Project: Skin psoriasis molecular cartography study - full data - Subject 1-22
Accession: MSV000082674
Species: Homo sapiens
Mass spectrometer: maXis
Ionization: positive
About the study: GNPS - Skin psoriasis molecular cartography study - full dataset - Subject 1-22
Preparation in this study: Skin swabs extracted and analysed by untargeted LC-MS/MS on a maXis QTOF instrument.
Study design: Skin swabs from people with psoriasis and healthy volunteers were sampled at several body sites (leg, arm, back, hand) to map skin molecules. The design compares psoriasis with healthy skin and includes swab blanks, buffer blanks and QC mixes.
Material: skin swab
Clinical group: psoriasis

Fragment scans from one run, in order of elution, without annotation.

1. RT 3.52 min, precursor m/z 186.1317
mass	I(rel)
86.062	8
103.053	5
157.976	4
161.100	18
163.114	100
163.946	5
164.118	8
167.103	6
177.019	5
181.128	26
181.956	6
182.124	4
186.131	47

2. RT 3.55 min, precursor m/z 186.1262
mass	I(rel)
81.069	3
99.069	7
121.069	12
124.112	9
145.105	14
161.097	8
163.114	100
164.120	7
180.014	5
180.106	6
181.013	6
181.124	41
181.856	2
182.127	15

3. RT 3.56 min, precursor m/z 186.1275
mass	I(rel)
83.886	2
95.019	9
117.930	8
141.088	8
145.109	12
157.051	7
159.089	2
163.114	100
164.108	9
167.105	8
170.125	4
181.123	41
182.116	10
186.130	80

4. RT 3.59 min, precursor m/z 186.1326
mass	I(rel)
75.026	6
84.961	7
128.100	9
142.078	5
146.961	7
163.115	100
163.969	6
164.122	9
165.129	7
167.106	6
168.103	7
181.126	27
181.951	6
182.128	5

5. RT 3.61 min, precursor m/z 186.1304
mass	I(rel)
113.063	15
121.065	10
123.081	9
125.098	14
127.100	10
129.066	15
142.972	14
145.104	10
151.074	11
162.865	7
163.113	96
164.112	18
181.124	57
186.129	100

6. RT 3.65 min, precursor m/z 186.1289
mass	I(rel)
126.033	6
127.096	6
144.003	3
145.105	15
146.104	5
149.983	6
161.969	8
163.115	100
164.118	6
177.023	10
181.128	28
182.119	6
183.132	5
186.133	57

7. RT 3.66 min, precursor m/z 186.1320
mass	I(rel)
93.035	10
95.014	5
100.956	6
128.095	6
145.104	31
146.960	4
162.011	6
163.114	100
164.127	7
167.114	5
181.125	32
186.130	76

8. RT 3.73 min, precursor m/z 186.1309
mass	I(rel)
99.091	10
101.044	7
107.047	12
109.098	8
114.974	13
121.062	10
125.986	12
127.100	10
139.082	11
139.115	12
163.113	100
181.122	57
186.130	71

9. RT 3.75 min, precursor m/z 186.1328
mass	I(rel)
93.033	5
105.042	7
127.093	5
135.944	7
143.992	7
145.101	13
146.100	6
159.081	7
163.114	100
163.963	5
164.117	16
181.125	45
181.947	5
186.130	64

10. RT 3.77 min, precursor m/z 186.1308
mass	I(rel)
97.065	8
124.987	5
127.090	17
129.927	4
131.970	7
161.970	5
163.115	96
164.116	21
168.106	7
180.012	6
181.125	48
181.954	8
182.145	7
186.128	100

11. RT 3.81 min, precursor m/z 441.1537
mass	I(rel)
131.083	17
181.055	9
277.062	16
314.198	13
326.159	13
332.215	3
341.090	16
352.911	7
356.153	7
391.066	11
397.238	12
409.383	4
437.054	3
441.147	100

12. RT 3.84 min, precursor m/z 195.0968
mass	I(rel)
83.927	100
120.915	31
132.978	95
151.094	47
163.039	74

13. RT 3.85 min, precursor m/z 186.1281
mass	I(rel)
97.029	8
115.060	7
121.072	8
127.089	8
128.098	10
145.104	10
163.115	100
169.123	6
181.126	24
182.135	7
186.132	92

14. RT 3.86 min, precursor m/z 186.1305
mass	I(rel)
89.040	5
93.033	4
99.060	10
116.002	7
125.065	5
127.096	6
131.080	4
145.105	16
163.115	100
163.932	5
164.112	11
167.995	6
181.126	39
186.132	49

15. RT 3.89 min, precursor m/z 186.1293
mass	I(rel)
107.083	7
117.074	19
127.098	29
145.104	10
146.111	6
146.953	8
163.114	100
163.190	10
164.116	12
167.089	8
180.986	9
181.124	26
182.131	10
186.130	83

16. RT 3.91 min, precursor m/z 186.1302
mass	I(rel)
93.039	4
127.092	6
140.105	3
145.102	3
146.109	5
163.003	6
163.114	100
163.939	4
164.119	13
165.116	3
181.124	22
181.944	6
182.125	6
186.131	62

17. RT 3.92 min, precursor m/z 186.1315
mass	I(rel)
93.037	4
103.058	5
125.037	4
127.042	5
127.095	18
140.113	4
145.111	11
146.108	4
161.096	4
163.114	100
164.116	27
181.125	47
182.117	5
186.131	64

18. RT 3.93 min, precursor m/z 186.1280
mass	I(rel)
79.020	5
93.038	4
95.086	4
121.067	4
125.958	5
127.075	4
127.093	9
135.012	4
145.105	7
145.930	3
163.115	100
164.120	4
181.092	4
181.126	40

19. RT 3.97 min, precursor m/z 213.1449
mass	I(rel)
125.987	11
162.000	9
193.104	13
195.093	14
213.142	100

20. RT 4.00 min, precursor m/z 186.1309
mass	I(rel)
75.025	3
99.060	3
101.061	4
107.052	6
127.100	3
145.104	19
146.102	3
163.114	100
163.201	2
164.116	12
180.104	3
181.124	36
182.128	7
186.131	58

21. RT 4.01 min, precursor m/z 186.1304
mass	I(rel)
93.032	5
95.017	11
99.063	6
121.068	5
127.087	6
145.103	11
152.068	6
163.114	100
164.118	19
165.111	7
181.124	29
182.128	8
183.117	5
186.131	85

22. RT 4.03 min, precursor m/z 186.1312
mass	I(rel)
79.019	3
93.038	2
97.045	3
99.064	6
125.101	4
127.094	3
135.079	3
145.104	10
157.113	3
163.114	100
181.125	23
181.952	2
182.131	3
186.130	55

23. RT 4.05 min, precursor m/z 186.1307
mass	I(rel)
98.988	4
99.063	7
125.030	4
127.099	4
130.063	4
145.101	17
146.107	8
163.114	100
164.116	10
165.116	3
177.015	3
177.179	3
181.123	44
186.130	68

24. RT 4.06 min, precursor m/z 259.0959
mass	I(rel)
101.056	49
125.093	49
165.142	38
169.218	13
202.977	60
213.968	52
225.081	16
247.118	45
257.243	100

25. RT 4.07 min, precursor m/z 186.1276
mass	I(rel)
79.023	3
95.013	3
95.082	4
97.046	3
125.095	3
127.092	5
128.984	3
145.103	11
145.926	3
146.111	3
163.114	100
164.120	5
181.127	19
182.124	6

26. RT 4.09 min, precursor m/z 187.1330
mass	I(rel)
93.069	6
99.059	3
127.097	9
145.105	13
163.114	100
164.116	24
165.110	7
181.128	33
182.124	9
185.125	4
187.132	16

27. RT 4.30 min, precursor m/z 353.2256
mass	I(rel)
170.133	81
184.055	68
217.071	73
231.104	100
246.122	65
261.136	43
319.133	74
325.041	41
325.105	55
331.212	74
335.276	46
338.214	74
351.217	87

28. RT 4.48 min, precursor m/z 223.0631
mass	I(rel)
207.041	14
223.064	100

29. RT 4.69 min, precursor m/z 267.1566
mass	I(rel)
123.119	23
179.143	10
193.118	11
201.025	10
209.094	13
209.132	12
267.154	100

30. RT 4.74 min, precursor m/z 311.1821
mass	I(rel)
117.085	11
167.008	12
189.046	4
225.225	12
275.205	20
277.222	10
286.990	5
295.183	13
311.183	100

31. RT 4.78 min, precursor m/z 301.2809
mass	I(rel)
113.093	7
123.081	8
171.117	4
197.047	7
240.232	100
240.773	2
241.194	7
241.226	5
241.240	6
241.749	3
243.990	4
254.238	5
256.173	5
301.282	79

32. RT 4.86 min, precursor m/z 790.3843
mass	I(rel)
105.070	16
106.074	2
121.064	5
192.107	2
221.140	2
267.121	14
281.098	2
370.168	2
387.179	100
388.182	24
389.188	4
404.205	35
405.209	10
409.159	22

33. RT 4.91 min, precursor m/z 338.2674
mass	I(rel)
153.088	28
171.006	22
172.137	18
213.841	29
243.066	23
260.962	22
336.184	17
338.263	100

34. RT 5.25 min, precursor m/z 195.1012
mass	I(rel)
136.071	17
149.130	15
154.967	10
167.068	100
168.073	26
195.098	60

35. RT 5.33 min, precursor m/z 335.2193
mass	I(rel)
165.085	8
171.089	7
187.050	8
194.985	3
273.726	3
283.209	4
296.126	8
299.914	7
301.898	3
317.309	11
319.214	6
333.160	9
335.217	100

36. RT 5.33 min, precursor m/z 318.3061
mass	I(rel)
101.055	32
213.930	42
240.264	13
251.047	42
252.267	65
253.008	17
264.270	68
270.274	25
282.036	13
282.281	88
283.280	13
300.289	100
303.227	14

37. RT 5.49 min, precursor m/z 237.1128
mass	I(rel)
86.096	16
119.050	100
137.128	13
177.125	4
197.063	9
231.003	14

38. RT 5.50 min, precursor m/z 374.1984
mass	I(rel)
119.050	52
119.083	10
176.114	6
195.104	12
206.071	12
211.204	6
226.231	4
237.111	100
237.285	3
238.118	17
249.146	5
255.226	17
331.210	6
357.268	10

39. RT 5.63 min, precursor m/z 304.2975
mass	I(rel)
91.055	24
97.100	8
107.049	10
131.083	7
161.057	8
165.091	7
191.136	10
212.235	11
246.151	7
254.285	23
284.296	33
285.298	47
287.167	7
302.308	100

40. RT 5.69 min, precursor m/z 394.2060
mass	I(rel)
162.006	40
180.013	25
186.190	19
208.922	24
231.067	19
256.081	15
290.827	14
293.060	16
321.132	21
335.176	32
359.272	13
379.294	14
392.310	21
394.206	100

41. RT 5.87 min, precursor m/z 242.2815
mass	I(rel)
134.014	15
238.000	6
242.282	100

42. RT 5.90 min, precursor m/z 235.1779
mass	I(rel)
86.099	64
102.089	14
125.032	14
159.120	18
211.938	7
217.105	12
217.140	11
235.180	100

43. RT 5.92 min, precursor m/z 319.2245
mass	I(rel)
80.947	9
135.082	13
216.138	10
257.169	7
301.213	18
317.195	13
319.223	100

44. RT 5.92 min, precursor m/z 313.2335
mass	I(rel)
135.118	11
149.063	10
168.039	12
173.055	11
173.134	6
254.988	6
296.223	11
297.248	10
306.122	10
313.238	100

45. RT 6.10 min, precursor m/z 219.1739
mass	I(rel)
178.969	13
199.051	7
219.171	100

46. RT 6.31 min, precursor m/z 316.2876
mass	I(rel)
193.138	12
251.256	10
268.976	12
279.240	31
314.202	13
314.275	7
316.283	100

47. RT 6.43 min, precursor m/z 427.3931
mass	I(rel)
163.118	4
227.175	3
267.157	3
302.169	3
324.325	100
325.327	27
326.328	2
385.181	6
385.239	3
387.169	2
393.270	2
394.263	2

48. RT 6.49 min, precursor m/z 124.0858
mass	I(rel)
123.077	9
123.091	7
124.038	18
124.087	100

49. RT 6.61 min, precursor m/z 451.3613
mass	I(rel)
89.058	35
133.085	49
179.104	39
179.126	35
187.149	36
207.176	31
213.221	33
226.163	36
257.239	39
283.174	86
301.278	25
405.262	20
411.298	22
451.356	100

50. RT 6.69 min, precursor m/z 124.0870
mass	I(rel)
123.063	7
124.036	33
124.086	100
124.274	2

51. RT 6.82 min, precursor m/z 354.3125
mass	I(rel)
99.057	8
109.103	8
149.096	9
193.037	8
205.175	6
214.259	8
312.014	6
313.297	10
313.690	7
314.286	7
328.865	6
331.300	100
332.305	39
349.323	11

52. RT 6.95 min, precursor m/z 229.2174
mass	I(rel)
85.101	100
89.059	69
103.072	70
117.084	53
168.040	94
169.831	27
187.059	39
187.089	72

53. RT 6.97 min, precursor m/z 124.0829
mass	I(rel)
124.037	15
124.086	100

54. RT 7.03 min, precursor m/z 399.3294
mass	I(rel)
121.097	10
167.034	11
175.111	21
199.115	12
241.191	12
251.236	11
253.140	12
267.089	11
270.189	10
273.190	12
342.284	10
363.304	16
381.318	71
399.324	100

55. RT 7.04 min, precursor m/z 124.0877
mass	I(rel)
123.094	7
124.034	18
124.087	100

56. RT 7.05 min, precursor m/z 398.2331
mass	I(rel)
107.070	95
117.066	24
181.102	26
215.144	24
239.191	33
241.120	30
266.080	32
268.094	36
281.128	26
311.281	24
363.294	41
381.308	62
396.370	30
398.236	100

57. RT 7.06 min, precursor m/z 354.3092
mass	I(rel)
77.002	9
117.070	10
131.087	15
193.077	9
195.100	10
219.108	8
250.872	11
313.205	9
313.290	29
321.284	9
331.302	82
332.304	54
350.315	13
354.313	100

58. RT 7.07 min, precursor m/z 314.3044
mass	I(rel)
96.089	8
109.098	11
147.077	8
232.207	7
257.268	12
269.003	12
272.147	6
296.285	5
296.309	8
297.271	23
299.186	11
314.302	100

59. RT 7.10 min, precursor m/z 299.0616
mass	I(rel)
240.245	6
249.994	6
256.265	6
257.258	6
263.195	6
266.019	12
267.010	11
281.246	6
282.057	5
283.256	9
284.033	8
285.034	9
286.002	6
299.061	100

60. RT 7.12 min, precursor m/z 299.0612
mass	I(rel)
97.108	10
123.117	5
221.226	7
226.035	5
241.038	5
248.989	7
249.986	7
265.027	5
266.994	16
268.983	5
283.028	14
285.013	9
297.198	6
299.060	100

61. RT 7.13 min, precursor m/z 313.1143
mass	I(rel)
182.085	3
207.032	5
223.064	3
225.044	22
247.007	3
265.017	3
267.000	15
268.999	4
281.050	13
283.031	23
285.031	6
299.061	100
300.067	26
301.061	11

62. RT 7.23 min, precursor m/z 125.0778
mass	I(rel)
107.047	100

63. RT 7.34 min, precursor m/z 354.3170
mass	I(rel)
99.061	11
113.079	5
117.073	5
131.089	20
147.079	5
149.098	7
171.143	5
313.292	21
314.296	6
331.301	100
332.308	36
333.303	6
349.316	10
354.319	79

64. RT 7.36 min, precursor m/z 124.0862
mass	I(rel)
83.062	3
124.086	100

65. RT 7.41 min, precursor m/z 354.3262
mass	I(rel)
99.063	9
107.052	12
113.079	7
114.025	7
145.100	6
148.084	6
313.287	26
314.292	10
330.894	6
331.302	100
332.305	23
333.299	14
349.317	16
350.309	11

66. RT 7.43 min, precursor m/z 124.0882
mass	I(rel)
123.089	8
124.036	17
124.087	100
124.164	1

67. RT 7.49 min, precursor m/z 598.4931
mass	I(rel)
80.951	10
133.086	24
153.173	12
155.182	10
163.075	10
177.108	19
193.081	11
423.302	10
476.009	9
483.393	11
516.993	9
581.460	51
582.459	10
598.496	100

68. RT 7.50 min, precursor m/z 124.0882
mass	I(rel)
116.970	6
124.088	100

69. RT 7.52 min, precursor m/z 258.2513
mass	I(rel)
89.059	12
96.088	28
145.126	17
150.135	12
223.141	27
239.231	25
258.253	100

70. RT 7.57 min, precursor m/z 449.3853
mass	I(rel)
89.061	80
133.084	66
134.095	20
177.090	27
239.149	100
389.337	17
391.285	19
394.354	18
405.353	24
413.365	16
415.071	19
430.361	50
447.289	29
447.375	26

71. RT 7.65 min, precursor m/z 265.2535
mass	I(rel)
107.969	78
121.096	100
176.141	81
219.086	59
223.048	46
247.246	67
247.821	49
248.247	62
250.141	58
250.241	43

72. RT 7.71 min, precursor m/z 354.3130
mass	I(rel)
83.088	5
95.084	5
97.048	11
99.064	11
111.113	6
145.098	6
147.080	13
237.119	5
261.216	8
313.293	15
314.293	8
331.305	100
332.315	6
349.316	14

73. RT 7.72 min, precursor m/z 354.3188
mass	I(rel)
90.042	6
95.014	5
99.065	6
117.074	11
131.088	8
251.274	7
313.293	24
314.298	14
315.299	6
331.302	100
332.305	16
349.297	7
350.308	8
354.320	84

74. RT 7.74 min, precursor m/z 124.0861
mass	I(rel)
123.089	3
124.036	16
124.087	100
124.127	1

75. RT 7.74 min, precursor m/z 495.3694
mass	I(rel)
117.068	8
123.040	8
167.925	10
241.139	11
253.111	10
309.164	7
314.289	9
323.181	6
390.277	6
391.234	8
409.176	7
435.158	6
473.161	8
495.364	100

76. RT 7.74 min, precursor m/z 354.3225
mass	I(rel)
108.052	7
117.073	6
131.088	25
135.079	6
145.108	7
195.141	7
283.243	7
313.302	24
314.294	8
331.301	100
332.304	28
349.311	9
352.190	7
354.321	100

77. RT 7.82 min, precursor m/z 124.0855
mass	I(rel)
116.971	2
124.087	100

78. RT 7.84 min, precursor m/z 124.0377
mass	I(rel)
82.945	12
124.036	100

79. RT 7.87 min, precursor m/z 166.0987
mass	I(rel)
124.087	13
125.067	3
150.074	5
166.097	100

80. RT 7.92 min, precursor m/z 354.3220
mass	I(rel)
93.036	3
95.016	3
99.062	4
121.075	4
125.130	4
147.083	7
251.277	3
313.297	13
314.296	5
331.301	100
332.305	21
349.313	6
350.322	5
354.318	87

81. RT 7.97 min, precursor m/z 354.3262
mass	I(rel)
95.024	6
97.105	7
107.089	5
114.079	6
147.080	7
177.129	6
225.879	6
230.149	5
313.294	16
331.302	100
332.318	13
333.308	13
349.313	8
351.306	5

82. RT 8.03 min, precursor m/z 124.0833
mass	I(rel)
123.093	10
124.037	11
124.087	100
124.282	2

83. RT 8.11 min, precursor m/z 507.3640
mass	I(rel)
105.069	5
123.077	4
215.125	5
239.127	5
283.110	5
362.275	6
393.211	6
447.302	6
467.344	13
491.362	5
504.380	6
505.217	4
505.339	10
507.363	100

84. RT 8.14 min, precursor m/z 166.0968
mass	I(rel)
124.085	6
125.066	16
166.098	100

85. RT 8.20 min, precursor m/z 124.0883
mass	I(rel)
123.092	3
124.036	13
124.087	100

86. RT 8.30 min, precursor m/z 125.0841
mass	I(rel)
105.951	7
125.084	100

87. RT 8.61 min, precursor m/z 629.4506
mass	I(rel)
101.096	8
115.112	43
117.089	18
173.154	100
174.155	12
175.133	19
214.153	14
231.197	32
233.175	21
234.178	8
243.179	10
311.221	8
369.261	9
371.242	9

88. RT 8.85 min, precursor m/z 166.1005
mass	I(rel)
85.037	18
107.049	20
124.064	20
124.089	100
125.073	27
148.084	30

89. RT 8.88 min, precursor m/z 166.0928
mass	I(rel)
124.086	100
125.080	24
148.083	7
151.012	11

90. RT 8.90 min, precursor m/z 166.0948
mass	I(rel)
124.087	23
125.069	3
125.089	5
125.163	1
151.015	2
166.097	100

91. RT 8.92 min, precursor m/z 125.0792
mass	I(rel)
84.049	10
125.083	100
